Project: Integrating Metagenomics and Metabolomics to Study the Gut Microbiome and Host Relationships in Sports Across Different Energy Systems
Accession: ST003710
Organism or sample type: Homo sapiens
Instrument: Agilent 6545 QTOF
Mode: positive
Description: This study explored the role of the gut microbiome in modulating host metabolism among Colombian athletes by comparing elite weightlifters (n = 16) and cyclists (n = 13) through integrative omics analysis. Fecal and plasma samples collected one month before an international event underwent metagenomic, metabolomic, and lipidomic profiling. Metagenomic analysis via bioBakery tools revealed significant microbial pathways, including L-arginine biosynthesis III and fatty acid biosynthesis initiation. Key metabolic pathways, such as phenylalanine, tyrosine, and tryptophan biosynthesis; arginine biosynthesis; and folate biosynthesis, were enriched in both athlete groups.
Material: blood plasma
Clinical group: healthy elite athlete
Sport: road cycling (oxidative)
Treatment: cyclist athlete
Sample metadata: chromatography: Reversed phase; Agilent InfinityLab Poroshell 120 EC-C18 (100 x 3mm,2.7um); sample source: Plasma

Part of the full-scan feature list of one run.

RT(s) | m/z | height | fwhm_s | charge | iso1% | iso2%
651 | 478.326 | 1.8e3 | 10 | - | - | -
651 | 106.942 | 1.4e3 | 18 | - | - | -
652 | 269.118 | 3.4e3 | 4 | - | - | -
652 | 295.227 | 2.7e3 | 6 | 1 | 24 | -
652 | 585.343 | 1.7e3 | 5 | - | - | -
652 | 277.217 | 1.5e3 | 10 | - | - | -
653 | 385.274 | 3.1e3 | 4 | - | - | -
653 | 200.201 | 3.0e3 | 5 | - | - | -
653 | 242.284 | 1.9e3 | 7 | - | - | -
653 | 84.937 | 1.2e3 | 8 | - | - | -
654 | 562.309 | 7.5e3 | 5 | 1 | 32 | -
654 | 361.274 | 7.5e3 | 5 | - | - | -
654 | 1061.656 | 7.2e3 | 3 | - | - | -
654 | 502.329 | 6.7e3 | 6 | - | - | -
654 | 526.293 | 5.6e3 | 4 | 1 | 36 | -
654 | 609.229 | 5.2e3 | 5 | 1 | 47 | 54
654 | 574.258 | 3.5e3 | 5 | - | - | -
654 | 658.292 | 3.3e3 | 5 | - | - | -
654 | 865.341 | 2.7e3 | 5 | - | - | -
654 | 642.247 | 2.5e3 | 4 | - | - | -
654 | 588.314 | 2.4e3 | 5 | - | - | -
654 | 829.319 | 2.4e3 | 4 | - | - | -
654 | 677.215 | 2.3e3 | 5 | - | - | -
654 | 585.251 | 1.8e3 | 5 | - | - | -
654 | 820.525 | 1.8e3 | 4 | - | - | -
654 | 759.630 | 1.3e3 | 9 | - | - | -
654 | 786.653 | 1.3e3 | 10 | - | - | -
654 | 679.218 | 1.3e3 | 4 | - | - | -
655 | 98.984 | 5.6e3 | 10 | - | - | -
655 | 483.250 | 4.2e3 | 4 | - | - | -
655 | 687.245 | 2.3e3 | 6 | - | - | -
655 | 622.264 | 2.1e3 | 4 | 1 | 37 | -
655 | 109.101 | 1.2e3 | 17 | - | - | -
655 | 621.303 | 1.2e3 | 5 | - | - | -
656 | 804.552 | 3.4e3 | 16 | - | - | -
656 | 1002.664 | 2.3e3 | 4 | - | - | -
656 | 581.244 | 2.1e3 | 4 | - | - | -
656 | 258.109 | 1.9e3 | 5 | - | - | -
656 | 602.260 | 1.5e3 | 7 | - | - | -
657 | 590.321 | 4.9e3 | 5 | - | - | -
